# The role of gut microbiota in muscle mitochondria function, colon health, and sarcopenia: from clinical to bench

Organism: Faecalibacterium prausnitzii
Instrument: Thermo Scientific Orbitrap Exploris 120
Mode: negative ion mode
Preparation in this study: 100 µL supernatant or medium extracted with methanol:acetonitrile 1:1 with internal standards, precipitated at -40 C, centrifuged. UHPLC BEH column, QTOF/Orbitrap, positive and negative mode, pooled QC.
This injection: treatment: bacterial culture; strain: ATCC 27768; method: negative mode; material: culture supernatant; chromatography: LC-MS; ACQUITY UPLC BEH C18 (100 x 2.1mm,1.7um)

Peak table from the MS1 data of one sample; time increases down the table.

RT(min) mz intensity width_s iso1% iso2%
4.87 641.3 2.5e5 8 32 -
4.87 739.3 1.9e5 4 - -
4.87 483.3 1.8e5 3 - -
4.87 165.0 1.7e5 12 - -
4.87 224.2 1.6e5 10 - -
4.87 493.3 1.4e5 4 - -
4.87 241.1 1.3e5 5 - -
4.88 319.1 2.0e6 5 12 7
4.88 543.2 8.1e5 7 10 -
4.88 227.1 5.7e5 5 8 -
4.88 313.1 3.6e5 4 - -
4.88 203.1 2.5e5 11 - -
4.88 641.1 1.7e5 7 - -
4.88 815.3 1.2e5 5 48 -
4.89 154.1 1.1e6 10 - -
4.89 132.0 1.1e6 38 - -
4.89 133.0 9.2e5 13 7 -
4.89 565.2 3.4e5 7 22 -
4.89 309.2 3.0e5 8 - -
4.89 467.2 2.4e5 4 - -
4.89 232.9 1.4e5 5 - -
4.89 739.3 1.2e5 7 - -
4.90 293.1 5.4e5 5 - -
4.90 391.0 3.4e5 7 - -
4.90 327.2 2.2e5 12 26 -
4.90 369.1 1.6e5 11 - -
4.90 325.2 1.3e5 6 - -
4.90 833.5 1.2e5 2 - -
4.90 413.0 1.2e5 3 - -
4.92 194.9 4.7e5 29 - -
4.92 176.1 4.1e5 20 - -
4.92 265.1 3.1e5 11 24 -
4.92 663.1 1.5e5 7 - -
4.92 162.0 1.3e5 13 - -
4.93 176.9 4.2e5 22 - -
4.93 313.1 1.9e5 3 - -
4.93 489.0 1.6e5 11 - -
4.94 293.1 4.2e5 12 - -
4.94 293.2 2.4e5 18 - -
4.94 405.1 1.3e5 9 - -
4.96 79.0 4.1e5 24 - -
4.97 283.3 2.1e5 3 26 -
4.98 314.9 1.5e5 22 - -
5.01 384.2 2.5e5 3 - -
5.01 482.2 1.2e5 3 - -
5.03 412.2 1.2e5 4 - -
5.04 295.0 1.4e6 6 - -
5.05 193.0 5.5e5 23 - -
5.05 112.0 2.3e5 29 - -
5.05 291.1 1.4e5 5 - -
5.07 373.0 2.1e5 5 - -
5.08 75.0 3.5e5 54 - -
5.10 192.0 2.5e6 23 - -
5.11 291.1 2.5e5 3 - -
5.14 158.1 1.3e5 7 - -
5.16 233.1 1.7e5 32 21 -
5.16 71.0 1.2e5 30 - -
5.17 215.1 2.3e5 16 14 -
5.18 312.9 3.6e5 13 18 -
5.18 254.9 2.0e5 15 - -
5.18 198.9 1.5e5 27 - -
5.18 330.9 1.4e5 14 - -
5.20 295.0 2.0e6 16 9 3
5.20 373.0 7.9e5 14 17 6
5.20 291.1 3.6e5 9 15 -
5.21 234.9 1.2e6 13 9 -
5.21 252.9 6.3e5 14 12 -
5.21 294.0 5.5e5 16 - -
5.21 172.0 4.6e5 18 - -
5.21 309.2 1.8e5 6 - -
5.21 247.0 1.3e5 17 16 -
5.21 259.0 1.1e5 16 - -
5.22 174.9 1.9e6 14 - -
5.22 171.0 2.9e5 18 - -
5.22 372.0 1.8e5 14 - -
5.23 283.3 2.1e5 27 - -
5.24 315.0 2.0e5 18 - -
5.24 281.0 1.9e5 9 - -
5.25 176.1 3.0e5 19 - -
5.26 237.0 2.4e5 18 - -
5.26 309.2 2.1e5 3 - -
5.28 118.1 1.5e5 19 - -
5.31 327.2 1.5e5 31 - -
5.31 188.1 1.1e5 19 - -
5.32 232.9 1.6e5 18 - -
5.36 293.2 2.1e5 20 - -
5.36 197.0 1.6e5 30 - -
5.37 155.0 4.3e5 41 - -
5.41 336.9 3.4e5 27 24 -
5.55 106.0 1.5e5 12 9 -
5.72 283.3 1.6e5 4 - -
5.81 283.3 1.7e5 6 23 -
5.92 283.3 1.9e5 8 - -
